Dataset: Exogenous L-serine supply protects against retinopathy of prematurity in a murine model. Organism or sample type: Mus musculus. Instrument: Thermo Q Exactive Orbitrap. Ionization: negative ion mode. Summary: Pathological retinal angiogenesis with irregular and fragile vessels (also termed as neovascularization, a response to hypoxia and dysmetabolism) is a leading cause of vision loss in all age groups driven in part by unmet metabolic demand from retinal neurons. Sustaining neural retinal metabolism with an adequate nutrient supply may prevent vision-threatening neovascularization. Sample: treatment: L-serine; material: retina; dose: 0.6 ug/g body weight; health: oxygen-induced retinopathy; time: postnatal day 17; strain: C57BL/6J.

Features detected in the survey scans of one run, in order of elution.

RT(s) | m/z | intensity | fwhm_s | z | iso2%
594 | 140.9800 | 1.5e4 | 12 | - | -
595 | 202.0470 | 9.6e4 | 16 | - | -
595 | 163.0386 | 9.4e4 | 11 | 1 | -
595 | 119.0488 | 5.9e4 | 11 | - | -
595 | 320.0908 | 4.0e4 | 8 | - | -
595 | 218.0211 | 2.6e4 | 14 | - | -
595 | 354.0816 | 2.3e4 | 10 | - | -
595 | 372.0924 | 2.1e4 | 8 | - | -
595 | 181.0623 | 1.9e4 | 12 | - | -
595 | 212.0743 | 1.7e4 | 12 | - | -
595 | 161.0552 | 1.3e4 | 10 | - | -
597 | 354.0305 | 9.5e4 | 10 | - | -
597 | 254.0140 | 6.9e4 | 24 | - | -
597 | 189.0890 | 5.6e4 | 10 | - | -
597 | 114.0295 | 5.1e4 | 8 | - | -
597 | 194.9043 | 5.0e4 | 10 | - | -
597 | 328.0329 | 4.5e4 | 10 | - | -
597 | 399.0948 | 4.5e4 | 10 | 1 | -
597 | 101.0230 | 4.5e4 | 71 | - | -
597 | 151.0596 | 4.4e4 | 10 | - | -
597 | 272.0433 | 4.0e4 | 8 | - | -
597 | 393.1485 | 3.3e4 | 10 | - | -
597 | 307.0658 | 1.8e4 | 7 | - | -
597 | 338.1091 | 1.7e4 | 7 | - | -
597 | 175.0590 | 1.6e4 | 25 | - | -
597 | 236.0034 | 1.5e4 | 25 | - | -
597 | 117.9272 | 1.3e4 | 12 | - | -
597 | 228.9158 | 1.2e4 | 18 | - | -
598 | 232.0812 | 3.9e4 | 7 | - | -
598 | 180.0222 | 3.4e4 | 12 | - | -
598 | 360.0913 | 3.1e4 | 8 | - | -
598 | 97.0030 | 2.6e4 | 8 | - | -
598 | 142.9807 | 1.4e4 | 16 | - | -
598 | 403.5538 | 1.2e4 | 12 | - | -
599 | 189.0768 | 1.8e4 | 21 | - | -
599 | 173.0819 | 1.3e4 | 36 | - | -
600 | 145.0505 | 8.4e4 | 20 | 1 | -
600 | 131.0349 | 8.3e4 | 20 | - | -
600 | 133.0505 | 4.3e4 | 31 | - | -
600 | 378.0795 | 3.4e4 | 6 | - | -
600 | 107.0237 | 2.1e4 | 18 | - | -
600 | 184.0615 | 1.8e4 | 17 | - | -
600 | 355.0493 | 1.4e4 | 5 | - | -
600 | 197.0110 | 1.2e4 | 7 | - | -
602 | 341.0713 | 1.9e4 | 6 | - | -
602 | 356.9744 | 1.8e4 | 9 | - | -
602 | 135.0298 | 1.2e4 | 20 | - | -
603 | 189.0026 | 5.6e4 | 13 | - | -
603 | 136.8616 | 3.0e4 | 7 | - | -
603 | 243.1450 | 1.9e4 | 13 | - | -
603 | 79.9560 | 1.8e4 | 12 | - | -
603 | 221.9558 | 1.7e4 | 15 | - | -
603 | 88.4875 | 1.5e4 | 10 | - | -
603 | 213.0156 | 1.3e4 | 7 | - | -
604 | 365.0346 | 4.2e4 | 10 | - | -
604 | 372.0594 | 3.9e4 | 8 | - | -
604 | 394.0409 | 3.8e4 | 8 | - | -
604 | 216.8289 | 3.4e4 | 18 | - | -
604 | 218.0090 | 3.3e4 | 10 | - | -
604 | 152.0373 | 3.2e4 | 7 | - | -
604 | 230.9810 | 2.7e4 | 10 | - | -
604 | 84.6995 | 2.0e4 | 8 | - | -
604 | 415.0454 | 1.9e4 | 4 | - | -
604 | 86.9927 | 1.9e4 | 10 | - | -
604 | 278.9973 | 1.8e4 | 16 | - | -
604 | 207.8286 | 1.7e4 | 23 | - | -
604 | 78.3832 | 1.5e4 | 12 | - | -
604 | 134.0410 | 1.4e4 | 13 | - | -
604 | 201.0198 | 1.3e4 | 10 | - | -
606 | 214.8314 | 1.0e5 | 60 | - | -
606 | 501.2149 | 7.4e4 | 13 | 1 | -
606 | 393.0121 | 4.7e4 | 7 | - | -
606 | 205.8312 | 4.7e4 | 13 | - | -
606 | 473.1834 | 4.4e4 | 13 | - | -
606 | 205.8657 | 3.5e4 | 13 | - | -
606 | 437.0182 | 3.4e4 | 8 | - | -
606 | 236.0221 | 3.1e4 | 5 | - | -
606 | 375.0009 | 2.8e4 | 7 | - | -
606 | 175.6608 | 2.3e4 | 8 | - | -
606 | 174.3887 | 2.2e4 | 9 | - | -
606 | 350.0477 | 2.1e4 | 10 | - | -
606 | 484.1292 | 2.1e4 | 8 | - | -
606 | 330.9781 | 2.1e4 | 13 | - | -
606 | 84.7002 | 1.9e4 | 9 | - | -
606 | 263.9562 | 1.8e4 | 9 | - | -
606 | 353.9509 | 1.8e4 | 10 | - | -
606 | 69.9168 | 1.7e4 | 8 | - | -
606 | 462.3032 | 1.6e4 | 13 | - | -
606 | 85.9991 | 1.6e4 | 12 | - | -
606 | 565.0337 | 1.6e4 | 7 | - | -
606 | 827.8713 | 1.5e4 | 5 | - | -
606 | 216.9795 | 1.4e4 | 8 | - | -
606 | 84.7009 | 1.4e4 | 16 | - | -
606 | 254.0005 | 1.3e4 | 12 | - | -
606 | 78.3849 | 1.2e4 | 13 | - | -
607 | 487.1993 | 7.9e4 | 10 | 1 | -
607 | 113.0230 | 7.7e4 | 10 | - | -
607 | 515.2304 | 6.3e4 | 10 | 1 | -
607 | 202.0705 | 4.9e4 | 7 | - | -
607 | 203.8330 | 4.8e4 | 12 | - | -
